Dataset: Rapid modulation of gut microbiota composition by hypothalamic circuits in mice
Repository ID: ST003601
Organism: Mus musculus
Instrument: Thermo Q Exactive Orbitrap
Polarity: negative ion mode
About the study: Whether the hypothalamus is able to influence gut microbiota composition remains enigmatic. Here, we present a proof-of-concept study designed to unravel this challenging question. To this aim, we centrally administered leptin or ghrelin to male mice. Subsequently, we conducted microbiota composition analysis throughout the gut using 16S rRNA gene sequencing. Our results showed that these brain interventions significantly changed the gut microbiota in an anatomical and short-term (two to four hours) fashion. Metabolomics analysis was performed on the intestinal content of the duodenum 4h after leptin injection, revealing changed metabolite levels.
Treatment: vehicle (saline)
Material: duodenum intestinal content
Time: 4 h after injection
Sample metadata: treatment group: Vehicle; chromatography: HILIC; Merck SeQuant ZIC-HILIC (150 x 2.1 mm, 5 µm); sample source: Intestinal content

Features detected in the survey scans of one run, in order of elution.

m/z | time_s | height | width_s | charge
189.932 | 1217 | 2.9e5 | 22 | -
213.884 | 1217 | 2.1e5 | 19 | -
186.865 | 1217 | 2.0e5 | 16 | -
215.881 | 1217 | 1.1e5 | 23 | -
240.902 | 1217 | 1.0e5 | 23 | -
257.919 | 1217 | 4.8e4 | 23 | -
244.985 | 1217 | 2.8e4 | 22 | -
124.041 | 1217 | 2.7e4 | 48 | -
91.027 | 1221 | 4.0e5 | 45 | -
90.980 | 1221 | 3.4e5 | 42 | -
145.943 | 1221 | 8.5e4 | 26 | -
206.922 | 1221 | 5.5e4 | 32 | -
169.063 | 1221 | 3.7e4 | 45 | -
140.037 | 1221 | 3.7e4 | 77 | -
192.034 | 1221 | 3.2e4 | 26 | -
132.956 | 1221 | 3.0e4 | 19 | -
147.031 | 1221 | 2.9e4 | 39 | -
310.857 | 1224 | 3.3e4 | 32 | -
146.962 | 1227 | 1.5e5 | 10 | -
389.891 | 1227 | 6.0e4 | 22 | -
236.954 | 1227 | 5.5e4 | 96 | -
198.908 | 1227 | 4.8e4 | 83 | -
201.125 | 1227 | 4.8e4 | 141 | -
249.905 | 1227 | 4.3e4 | 35 | -
400.279 | 1227 | 3.8e4 | 26 | -
136.053 | 1227 | 3.3e4 | 22 | -
84.010 | 1227 | 3.2e4 | 39 | -
304.914 | 1230 | 1.8e5 | 29 | -
178.950 | 1230 | 7.6e4 | 48 | -
372.902 | 1230 | 7.5e4 | 26 | -
232.915 | 1230 | 6.0e4 | 51 | -
321.904 | 1230 | 5.9e4 | 26 | -
61.986 | 1230 | 5.7e4 | 113 | -
276.924 | 1230 | 5.2e4 | 35 | -
260.916 | 1230 | 3.4e4 | 16 | -
134.001 | 1230 | 2.9e4 | 39 | -
164.928 | 1233 | 2.2e5 | 45 | -
208.936 | 1233 | 1.9e5 | 83 | -
218.983 | 1233 | 1.8e5 | 48 | -
259.933 | 1233 | 1.7e5 | 48 | -
310.931 | 1233 | 1.3e5 | 48 | -
235.973 | 1233 | 6.8e4 | 42 | -
90.986 | 1233 | 6.7e4 | 100 | -
166.925 | 1233 | 6.7e4 | 32 | -
300.902 | 1233 | 5.8e4 | 38 | -
348.940 | 1233 | 4.9e4 | 22 | -
281.248 | 1233 | 4.0e4 | 22 | -
154.997 | 1233 | 2.7e4 | 51 | -
191.947 | 1237 | 4.2e5 | 51 | -
242.943 | 1237 | 3.7e5 | 48 | -
225.927 | 1237 | 2.0e5 | 61 | -
320.886 | 1237 | 1.0e5 | 35 | -
210.932 | 1237 | 7.1e4 | 116 | -
303.960 | 1237 | 6.1e4 | 51 | -
237.950 | 1237 | 5.1e4 | 112 | -
188.972 | 1237 | 4.3e4 | 39 | -
313.931 | 1237 | 3.1e4 | 39 | -
169.088 | 1237 | 2.6e4 | 35 | -
286.969 | 1240 | 9.0e4 | 55 | -
128.879 | 1240 | 4.9e4 | 90 | -
145.088 | 1240 | 3.3e4 | 64 | -
182.997 | 1243 | 9.5e4 | 103 | -
88.005 | 1243 | 5.1e4 | 51 | -
83.026 | 1246 | 1.7e5 | 485 | -
378.918 | 1246 | 4.3e4 | 42 | -
130.993 | 1246 | 3.3e4 | 32 | -
209.920 | 1246 | 2.8e4 | 48 | -
119.036 | 1246 | 2.8e4 | 35 | -
170.834 | 1250 | 2.1e5 | 38 | -
172.987 | 1250 | 3.0e4 | 29 | -
91.029 | 1253 | 2.8e5 | 19 | -
168.837 | 1253 | 1.5e5 | 38 | -
181.918 | 1253 | 1.0e5 | 48 | -
172.831 | 1253 | 9.7e4 | 42 | -
195.856 | 1253 | 7.6e4 | 26 | -
162.057 | 1253 | 3.6e4 | 132 | -
125.026 | 1253 | 3.2e4 | 38 | -
346.056 | 1256 | 5.2e4 | 93 | -
401.291 | 1256 | 2.9e4 | 19 | -
185.013 | 1256 | 1.9e4 | 19 | -
197.853 | 1259 | 6.3e4 | 51 | -
174.830 | 1259 | 4.2e4 | 54 | -
143.036 | 1259 | 3.8e4 | 16 | -
283.264 | 1259 | 3.6e4 | 19 | -
126.021 | 1259 | 3.5e4 | 26 | -
183.915 | 1259 | 3.2e4 | 42 | -
197.067 | 1259 | 2.2e4 | 29 | -
107.995 | 1262 | 5.2e4 | 55 | -
73.971 | 1266 | 2.4e4 | 38 | -
129.032 | 1269 | 4.1e4 | 42 | -
138.861 | 1269 | 3.4e4 | 48 | -
194.989 | 1269 | 2.7e4 | 26 | -
177.041 | 1269 | 2.5e4 | 39 | -
155.875 | 1272 | 4.4e4 | 303 | -
226.910 | 1272 | 4.2e4 | 109 | -
73.030 | 1272 | 2.6e4 | 42 | -
127.041 | 1275 | 3.1e4 | 22 | -
113.056 | 1278 | 6.1e4 | 157 | -
165.838 | 1278 | 5.2e4 | 45 | -
88.005 | 1278 | 4.5e4 | 87 | -
